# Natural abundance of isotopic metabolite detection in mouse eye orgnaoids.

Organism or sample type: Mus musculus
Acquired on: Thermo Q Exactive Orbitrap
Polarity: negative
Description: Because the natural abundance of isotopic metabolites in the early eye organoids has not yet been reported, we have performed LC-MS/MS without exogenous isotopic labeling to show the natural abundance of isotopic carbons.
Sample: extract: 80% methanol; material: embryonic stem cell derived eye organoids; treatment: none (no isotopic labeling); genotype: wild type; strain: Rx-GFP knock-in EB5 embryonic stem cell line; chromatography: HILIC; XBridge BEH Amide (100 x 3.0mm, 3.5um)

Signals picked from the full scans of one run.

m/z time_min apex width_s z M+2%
165.067 3.09 8.0e4 61 - -
488.237 3.12 7.6e5 8 - -
269.131 3.12 6.8e5 8 - -
273.207 3.12 6.7e5 8 - -
155.002 3.12 5.9e5 92 - -
148.062 3.12 5.6e5 92 - -
389.291 3.12 5.6e5 8 - -
239.077 3.12 5.3e5 90 - -
237.150 3.12 5.2e5 8 - -
555.062 3.12 5.0e5 8 - -
381.241 3.12 4.4e5 8 - -
301.217 3.12 4.0e5 8 - -
697.472 3.12 3.9e5 7 - -
191.108 3.12 3.9e5 8 - -
149.055 3.12 3.7e5 92 - -
295.155 3.12 3.6e5 8 - -
567.537 3.12 3.4e5 7 - -
343.285 3.12 3.4e5 10 - -
70.818 3.12 2.2e5 8 - -
131.044 3.12 1.4e5 63 - -
223.101 3.12 1.3e5 12 - -
871.191 3.12 1.0e5 27 - -
138.056 3.12 8.2e4 68 - -
107.046 3.12 6.9e4 10 - -
221.104 3.12 6.2e4 41 - -
353.210 3.15 7.5e5 11 1 -
277.217 3.15 6.8e5 8 1 -
511.473 3.15 6.2e5 7 1 -
315.254 3.15 5.6e5 11 1 -
337.169 3.15 5.2e5 8 - -
74.025 3.15 3.9e5 8 - -
191.968 3.15 3.8e5 12 - -
63.810 3.15 3.8e5 8 - -
204.970 3.15 3.7e5 13 - -
177.092 3.15 3.6e5 8 - -
112.953 3.15 3.5e5 11 - -
449.174 3.15 2.2e5 8 - -
299.203 3.15 1.7e5 13 - -
168.952 3.15 1.7e5 12 - -
142.051 3.15 1.6e5 92 - -
220.944 3.15 1.3e5 15 - -
354.265 3.15 1.1e5 8 - -
281.164 3.15 9.9e4 55 - -
206.101 3.15 9.0e4 45 - -
127.076 3.15 9.0e4 8 - -
262.880 3.18 5.5e5 8 - -
266.144 3.18 5.3e5 61 - -
255.124 3.18 4.7e5 10 - -
354.247 3.18 4.6e5 8 - -
385.166 3.18 4.0e5 8 - -
498.915 3.18 4.0e5 11 - -
397.245 3.18 3.9e5 10 - -
446.203 3.18 3.4e5 8 - -
255.345 3.18 2.9e5 8 - -
255.662 3.18 2.6e5 8 - -
223.134 3.18 2.5e5 16 - -
175.994 3.18 2.3e5 10 - -
400.910 3.18 2.2e5 8 - -
263.129 3.18 2.0e5 10 - -
358.297 3.18 1.9e5 8 - -
356.263 3.18 1.8e5 7 - -
229.144 3.18 1.3e5 16 - -
170.948 3.18 1.2e5 8 - -
131.035 3.18 1.2e5 15 - -
175.118 3.18 1.1e5 50 - -
148.044 3.18 1.1e5 23 - -
126.067 3.18 8.4e4 23 - -
428.172 3.20 6.2e5 8 1 -
417.048 3.20 4.8e5 8 - -
165.078 3.20 3.2e5 65 - -
217.165 3.20 3.1e5 58 - -
356.281 3.20 2.9e5 8 - -
126.909 3.20 2.7e5 28 - -
475.197 3.20 2.7e5 8 - -
164.951 3.20 2.2e5 11 - -
371.059 3.20 2.0e5 7 - -
220.080 3.20 1.8e5 8 - -
285.171 3.20 1.7e5 10 - -
203.150 3.20 1.6e5 46 - -
259.228 3.20 1.4e5 13 - -
266.932 3.20 1.3e5 8 - -
196.073 3.20 1.1e5 38 - -
278.854 3.20 1.0e5 10 - -
199.118 3.20 9.6e4 58 - -
165.092 3.20 9.2e4 12 - -
135.068 3.20 9.1e4 65 - -
165.056 3.23 7.5e5 8 - -
225.186 3.23 6.4e5 10 - -
302.234 3.23 6.1e5 8 - -
691.355 3.23 5.6e5 5 - -
328.231 3.23 5.0e5 8 - -
112.991 3.23 4.5e5 12 - -
210.963 3.23 3.8e5 18 - -
346.177 3.23 3.6e5 8 - -
113.018 3.23 2.8e5 11 - -
89.048 3.23 2.7e5 25 - -
112.954 3.23 2.6e5 12 - -
226.145 3.23 2.6e5 10 - -
199.134 3.23 2.5e5 18 - -
112.980 3.23 2.5e5 20 - -
211.170 3.23 2.5e5 12 - -
231.160 3.23 2.4e5 7 - -
113.112 3.23 2.2e5 16 - -
319.249 3.23 2.1e5 11 - -
313.238 3.23 1.8e5 12 - -
130.051 3.23 1.8e5 37 - -
241.145 3.23 1.4e5 16 - -
139.051 3.23 1.3e5 95 - -
150.087 3.23 1.3e5 50 - -
283.228 3.23 1.0e5 13 - -
237.186 3.23 8.3e4 7 - -
331.213 3.23 7.8e4 13 - -
255.160 3.23 7.0e4 18 - -
183.103 3.23 6.4e4 26 - -
179.056 3.26 6.6e5 90 - -
112.981 3.26 6.0e5 20 - -
170.944 3.26 5.6e5 15 - -
387.182 3.26 5.2e5 7 - -
395.244 3.26 4.0e5 7 - -
403.156 3.26 3.1e5 8 - -
183.139 3.26 2.4e5 23 - -
276.799 3.26 2.0e5 10 - -
101.003 3.26 1.7e5 25 - -
239.033 3.26 1.5e5 26 - -
401.160 3.26 1.5e5 13 - -
116.063 3.26 1.2e5 55 - -
287.150 3.26 1.1e5 8 - -
223.098 3.26 1.0e5 12 - -
148.071 3.26 9.6e4 70 - -
120.067 3.26 9.0e4 32 - -
336.223 3.26 8.1e4 20 - -
156.067 3.26 7.7e4 33 - -
138.020 3.29 6.8e5 8 - -
73.030 3.29 4.5e5 94 - -
149.061 3.29 3.5e5 10 - -
193.087 3.29 2.6e5 26 - -
451.274 3.29 2.0e5 7 - -
314.216 3.29 1.7e5 8 - -
207.012 3.29 1.6e5 8 - -
247.120 3.29 1.5e5 46 - -
197.118 3.29 1.3e5 15 - -
89.034 3.29 1.2e5 18 - -
281.173 3.29 1.1e5 12 - -
489.213 3.29 1.0e5 12 - -
273.134 3.29 8.1e4 13 - -
315.145 3.29 8.0e4 7 - -
249.149 3.31 6.4e5 8 - -
169.087 3.31 4.5e5 15 - -
374.291 3.31 4.3e5 7 - -
211.098 3.31 4.0e5 8 - -
358.206 3.31 3.2e5 8 1 -
99.046 3.31 2.5e5 36 - -
669.461 3.31 2.5e5 7 - -
225.150 3.31 2.3e5 26 - -
241.039 3.31 2.0e5 7 - -
181.087 3.31 1.9e5 15 - -
130.051 3.31 1.5e5 30 - -
217.181 3.31 1.4e5 10 - -
120.057 3.31 1.4e5 18 - -
126.911 3.31 1.3e5 20 - -
126.866 3.31 1.2e5 18 - -
275.222 3.31 1.2e5 18 - -
125.097 3.31 1.2e5 20 - -
112.999 3.31 1.1e5 25 - -
177.056 3.31 9.9e4 12 - -
141.924 3.31 7.9e4 22 - -
168.030 3.31 7.8e4 8 - -
301.202 3.31 7.0e4 13 - -
111.045 3.31 6.0e4 23 - -
362.172 3.34 7.0e5 7 - -
299.259 3.34 5.3e5 10 1 -
74.025 3.34 3.7e5 12 - -
89.002 3.34 2.7e5 35 - -
255.196 3.34 2.6e5 10 - -
300.200 3.34 1.9e5 7 - -
295.228 3.34 1.9e5 13 - -
236.992 3.34 1.3e5 30 - -
277.202 3.34 9.0e4 18 - -
88.937 3.34 8.2e4 8 - -
157.994 3.34 7.6e4 27 - -
285.134 3.34 6.9e4 18 - -
178.978 3.34 6.8e4 20 - -
345.192 3.34 6.8e4 10 - -
154.991 3.37 4.7e5 10 - -
151.040 3.37 3.0e5 17 - -
251.129 3.37 2.1e5 26 - -
88.936 3.37 1.6e5 55 - -
170.001 3.37 1.4e5 8 - -
130.092 3.37 1.3e5 28 - -
126.056 3.37 8.0e4 33 - -
299.150 3.37 6.3e4 12 - -
477.177 3.40 5.8e5 15 1 -
207.139 3.40 5.0e5 10 - -
83.025 3.40 4.0e5 7 - -
256.192 3.40 3.1e5 7 - -
383.133 3.40 2.3e5 8 - -
151.076 3.40 2.0e5 12 - -
137.024 3.40 1.5e5 12 - -
139.007 3.40 1.5e5 10 - -
92.026 3.40 1.5e5 12 - -
